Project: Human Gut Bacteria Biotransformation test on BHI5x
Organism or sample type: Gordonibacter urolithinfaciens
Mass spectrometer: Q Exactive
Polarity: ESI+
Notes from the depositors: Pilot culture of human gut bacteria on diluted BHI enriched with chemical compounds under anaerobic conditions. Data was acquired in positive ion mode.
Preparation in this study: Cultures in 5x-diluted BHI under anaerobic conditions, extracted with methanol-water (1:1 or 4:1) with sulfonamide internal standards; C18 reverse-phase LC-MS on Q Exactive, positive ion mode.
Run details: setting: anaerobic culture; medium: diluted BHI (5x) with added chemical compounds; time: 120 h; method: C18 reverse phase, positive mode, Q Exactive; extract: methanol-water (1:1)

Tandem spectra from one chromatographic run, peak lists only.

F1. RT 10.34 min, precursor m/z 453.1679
69.9823 4
107.0493 13
305.9273 6
315.0494 16
453.1676 100
